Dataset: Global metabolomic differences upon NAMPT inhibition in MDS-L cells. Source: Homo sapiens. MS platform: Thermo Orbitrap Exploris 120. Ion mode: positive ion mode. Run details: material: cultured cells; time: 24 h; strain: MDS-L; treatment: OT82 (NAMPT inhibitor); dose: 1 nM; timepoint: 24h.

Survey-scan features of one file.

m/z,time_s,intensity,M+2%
132.975,246,1.3e5,-
173.001,246,8.4e4,-
311.453,246,8.0e4,-
227.944,246,7.8e4,-
137.964,246,7.8e4,-
326.937,246,7.5e4,-
94.003,246,7.4e4,-
259.154,246,6.1e4,-
181.988,247,2.6e5,-
456.168,247,1.4e5,-
359.938,247,8.1e4,-
160.984,247,7.6e4,-
318.908,247,7.3e4,-
149.988,247,4.3e5,-
301.474,247,3.6e5,-
97.969,247,2.0e5,-
101.012,247,1.7e5,-
117.028,247,1.4e5,-
150.988,247,6.0e4,-
117.530,247,3.0e5,-
143.959,247,1.5e5,-
288.892,247,1.2e5,-
119.536,247,1.0e5,-
104.542,247,1.0e5,-
187.958,247,8.2e4,-
90.948,247,6.4e4,-
122.019,247,5.9e4,-
98.526,247,5.9e4,-
247.166,247,5.8e4,-
79.997,247,5.3e4,-
140.041,247,4.9e4,-
119.029,247,3.5e5,-
98.016,247,3.0e5,-
131.035,247,1.4e5,-
119.523,247,1.3e5,-
290.913,247,8.0e4,-
130.050,247,7.5e4,-
283.263,247,6.5e4,-
295.871,247,6.0e4,-
123.055,247,5.8e4,-
104.030,247,5.4e4,-
341.924,247,4.9e4,-
155.975,248,1.8e5,-
169.998,248,1.4e5,-
300.921,248,1.3e5,-
86.006,248,1.1e5,-
288.892,248,9.2e4,-
110.032,248,9.0e4,-
188.458,248,7.7e4,-
193.504,248,6.4e4,-
119.957,248,6.4e4,-
98.537,248,5.4e4,-
98.487,248,5.1e4,-
147.970,248,4.8e5,-
113.029,248,2.1e5,-
156.976,248,1.9e5,-
78.501,248,1.3e5,-
154.486,248,9.4e4,-
145.954,248,8.9e4,-
145.990,248,7.4e4,-
271.895,248,7.0e4,-
69.494,248,6.3e4,-
131.023,248,5.4e4,-
243.900,248,5.0e4,-
203.463,248,4.6e4,-
119.086,248,4.2e5,-
357.952,248,2.7e5,-
146.973,248,1.0e5,-
118.017,248,8.0e4,-
578.926,248,7.2e4,-
92.522,248,6.5e4,-
148.473,248,5.8e4,-
258.886,248,1.4e5,-
197.001,248,1.2e5,-
72.937,248,1.1e5,-
278.291,248,8.0e4,-
179.493,248,7.8e4,-
331.916,248,4.5e4,-
114.972,249,3.2e5,-
101.012,249,1.6e5,-
168.484,249,9.5e4,-
92.504,249,7.6e4,-
143.963,249,7.3e4,-
97.017,249,6.8e4,-
152.489,249,6.5e4,-
179.064,249,4.4e4,-
272.902,249,3.8e4,-
606.921,249,1.6e5,-
217.998,249,1.6e5,-
197.992,249,1.5e5,-
264.873,249,7.8e4,-
111.985,249,6.9e4,-
120.026,249,6.9e4,-
201.984,249,6.8e4,-
139.018,249,6.8e4,-
215.459,249,3.9e4,-
143.959,249,1.6e5,-
90.510,249,9.7e4,-
119.517,249,9.3e4,-
69.994,249,9.1e4,-
82.022,249,8.3e4,-
130.979,249,6.5e4,-
330.916,249,6.4e4,-
278.897,249,4.6e4,-
100.014,250,3.3e5,-
302.896,250,9.4e4,-
349.449,250,8.5e4,-
173.985,250,8.4e4,-
77.500,250,7.1e4,-
98.532,250,4.6e4,-
111.023,250,1.8e5,-
196.994,250,1.7e5,-
102.509,250,1.1e5,-
120.526,250,9.5e4,-
131.035,250,8.5e4,-
201.008,250,6.6e4,-
69.494,250,1.1e5,-
187.959,250,9.2e4,-
160.965,250,5.2e4,-
210.933,250,4.2e4,-
112.520,250,2.9e5,-
98.016,250,2.3e5,-
96.011,250,9.9e4,-
172.992,250,6.7e4,-
297.917,250,4.8e4,-
89.517,250,3.9e4,-
227.983,251,2.2e5,-
357.449,251,1.1e5,-
350.933,251,9.9e4,-
294.863,251,9.5e4,-
114.092,251,6.8e4,-
445.120,251,6.1e4,-
89.497,251,4.8e4,-
87.505,251,4.3e4,-
104.522,251,3.6e4,-
113.029,251,1.7e5,-
145.985,251,8.3e4,-
173.978,251,6.9e4,-
190.993,251,6.4e4,-
194.118,251,6.3e4,-
101.020,251,6.1e4,-
254.915,251,4.5e4,-
199.949,251,4.5e4,-
337.440,251,3.7e4,-
128.951,251,1.2e5,-
189.008,251,6.1e4,-
248.901,251,6.0e4,-
69.070,251,5.8e4,-
318.792,251,5.5e4,-
159.113,251,4.9e4,-
299.913,251,2.9e5,-
177.980,251,1.1e5,-
158.993,251,9.4e4,-
138.980,251,9.2e4,-
165.994,251,8.2e4,-
135.970,251,7.9e4,-
114.526,251,4.9e4,-
195.102,251,4.9e4,-
105.520,252,4.6e5,-
89.003,252,8.5e4,-
363.790,252,7.2e4,-
320.884,252,6.5e4,-
348.070,252,5.6e4,-
381.801,252,5.1e4,-
149.988,252,2.9e5,-
172.996,252,1.1e5,-
190.004,252,1.1e5,-
200.991,252,1.0e5,-
301.976,252,7.8e4,-
128.971,252,7.6e4,-
106.022,252,5.9e4,-
118.050,252,5.5e4,-
115.527,252,4.6e4,-
92.014,252,4.3e4,-
311.453,252,6.2e4,-
100.513,252,5.9e4,-
201.976,252,5.8e4,-
154.486,252,5.8e4,-
77.500,252,5.7e4,-
362.226,252,5.3e4,-
153.998,252,4.3e4,-
69.495,253,6.7e4,-
281.876,253,5.7e4,-
336.941,253,4.3e4,-
92.522,253,8.2e4,-
233.470,253,8.0e4,-
98.537,253,6.4e4,-
175.942,253,5.7e4,-
199.975,253,5.0e4,-
185.081,253,5.0e4,-
113.029,253,1.7e5,-
404.816,253,1.3e5,-
193.999,253,5.8e4,-
252.401,253,5.5e4,-
131.035,253,5.5e4,-
179.064,253,4.3e4,-
173.958,253,4.1e4,-
119.029,254,3.0e5,-
161.970,254,1.2e5,-
119.957,254,7.4e4,-
156.966,254,4.2e5,-
274.901,254,9.1e4,-
169.002,254,5.8e4,-
217.034,254,4.6e4,-
104.522,254,4.6e4,-
188.457,254,5.5e4,-
145.990,254,3.8e4,-
114.972,254,3.7e5,-
83.038,254,1.1e5,-
110.060,254,4.8e4,-
272.902,254,4.2e4,-
79.018,255,1.3e5,-
113.029,255,1.3e5,-
91.009,255,9.3e4,-
90.510,255,5.4e4,-
98.060,255,5.0e4,-
369.460,255,4.9e4,-
277.905,255,3.4e4,-
133.975,255,1.3e5,-
101.012,255,1.1e5,-
289.966,255,8.9e4,-
117.055,255,5.0e4,-
381.801,255,4.3e4,-
236.957,255,3.7e4,-
223.064,255,3.7e4,-
110.009,255,6.5e4,-
69.495,255,5.8e4,-
137.483,255,5.3e4,-
130.979,255,4.8e4,-
271.895,255,3.2e4,-
363.790,255,6.9e4,-
137.964,255,5.4e4,-
130.086,255,4.9e4,-
329.919,255,4.8e4,-
104.031,255,4.8e4,-
108.962,255,4.7e4,-
92.005,255,3.1e4,-
114.526,256,6.2e4,-
146.081,256,5.6e4,-
131.162,256,4.1e4,-
364.798,256,2.9e4,-
105.520,256,4.9e5,-
203.086,256,2.4e5,-
98.016,256,2.2e5,-
133.975,256,1.1e5,-
336.941,256,3.7e4,-
189.980,256,3.5e4,-
85.029,256,3.3e4,-
248.901,256,3.1e4,-
116.962,256,1.2e5,-
101.012,256,1.1e5,-
117.982,256,6.9e4,-
173.985,256,6.2e4,-
350.933,256,5.8e4,-
98.527,256,3.2e4,-
225.987,256,2.8e4,-
448.291,257,7.7e4,-
134.973,257,4.7e4,-
163.991,257,4.2e4,-
159.958,257,4.1e4,-
193.504,257,4.0e4,-
130.979,257,3.3e4,-
345.894,257,4.8e4,-
135.945,257,4.5e4,-
160.097,257,4.2e4,-
87.506,257,4.8e4,-
170.081,257,4.0e4,-
98.487,257,3.2e4,-
100.014,257,2.2e5,-
278.897,257,5.9e4,-
119.536,257,5.7e4,-
391.284,257,4.8e4,-
199.975,257,4.5e4,-
117.538,257,4.4e4,-
186.076,257,4.3e4,-
156.991,258,3.9e5,-
96.011,258,5.5e4,-
142.978,258,4.5e4,-
112.976,258,3.5e4,-
317.900,258,2.8e4,-
153.959,258,2.8e4,-
578.926,258,7.1e4,-
289.889,258,6.4e4,-
163.491,258,6.1e4,-
288.889,258,5.1e4,-
481.725,258,4.0e4,-
314.850,258,4.0e4,-
143.959,258,1.1e5,-
72.937,258,6.5e4,-
288.893,258,5.4e4,-
120.026,258,4.5e4,-
79.997,258,4.5e4,-
160.984,258,4.0e4,-
155.070,258,3.9e4,-
146.053,258,3.6e4,-
206.938,258,3.2e4,-
133.975,259,1.2e5,-
201.008,259,4.1e4,-
313.929,259,3.2e4,-
91.054,259,2.6e4,-
119.029,259,1.8e5,-
91.028,259,1.8e5,-
145.985,259,4.7e4,-
190.993,259,4.3e4,-
94.547,259,4.3e4,-
166.004,259,3.8e4,-
299.258,259,3.4e4,-
236.957,259,3.3e4,-
105.520,259,4.3e5,-
91.505,259,3.2e5,-
167.013,259,2.3e5,-
371.950,259,4.6e4,-
131.162,259,3.6e4,-
149.979,259,3.5e4,-
610.184,259,3.5e4,-
138.055,259,3.1e4,-
111.055,259,3.0e4,-
165.991,259,3.0e4,-
98.497,259,2.8e4,-
130.978,259,2.6e4,-
156.991,260,4.1e5,-
112.021,260,6.1e4,-
160.965,260,5.3e4,-
357.448,260,4.7e4,-
74.531,260,3.4e4,-
92.006,260,3.3e4,-
98.526,260,3.2e4,-
171.100,260,2.7e4,-
102.553,260,6.0e4,-
135.970,260,5.8e4,-
113.518,260,4.4e4,-
101.020,260,4.3e4,-
96.045,260,4.0e4,-
133.927,260,3.8e4,-
252.944,260,3.4e4,-
131.904,260,1.4e5,-
101.011,260,9.9e4,-
113.029,260,9.3e4,-
119.517,260,4.9e4,-
108.023,260,4.4e4,-
93.004,260,3.7e4,-
277.860,260,3.7e4,-
170.985,260,2.7e4,-
98.524,260,2.7e4,-
297.243,260,4.5e4,-
222.112,260,3.7e4,-
207.985,260,3.1e4,-
187.096,260,2.9e4,-
146.973,261,3.9e4,-
143.959,261,1.1e5,-
113.060,261,4.2e4,-
117.538,261,3.8e4,-
158.118,261,3.1e4,-
98.500,261,2.8e4,-
101.012,261,1.1e5,-
177.975,261,4.5e4,-
140.981,261,4.2e4,-
105.517,261,3.7e4,-
85.029,261,2.7e4,-
253.216,261,3.7e4,-
77.500,261,3.7e4,-
104.522,261,2.7e4,-
99.011,262,3.8e5,-
88.023,262,4.6e4,-
275.960,262,3.4e4,-
91.505,262,2.9e5,-
100.014,262,2.7e5,-
248.901,262,2.6e4,-
83.039,262,7.3e4,-
336.935,262,3.3e4,-
610.185,262,3.2e4,-
98.016,262,1.3e5,-
92.504,262,8.0e4,-
120.026,262,4.6e4,-
286.892,262,3.2e4,-
146.961,262,3.1e4,-
115.075,262,2.7e4,-
100.513,263,6.8e4,-
117.027,263,4.4e4,-
300.921,263,4.1e4,-
137.964,263,3.4e4,-
84.960,263,3.3e4,-
194.982,263,2.8e4,-
301.975,263,2.7e4,-
133.975,263,6.9e4,-
236.957,263,3.7e4,-
155.967,263,4.5e4,-
153.959,263,3.2e4,-
251.929,263,2.9e4,-
348.070,263,2.7e4,-
143.959,264,1.0e5,-
233.470,264,4.0e4,-
128.107,264,3.7e4,-
100.014,264,2.9e5,-
139.003,264,3.0e4,-
132.531,264,4.0e4,-
249.970,264,3.8e4,-
112.520,264,1.4e5,-
101.012,264,1.1e5,-
113.029,264,7.1e4,-
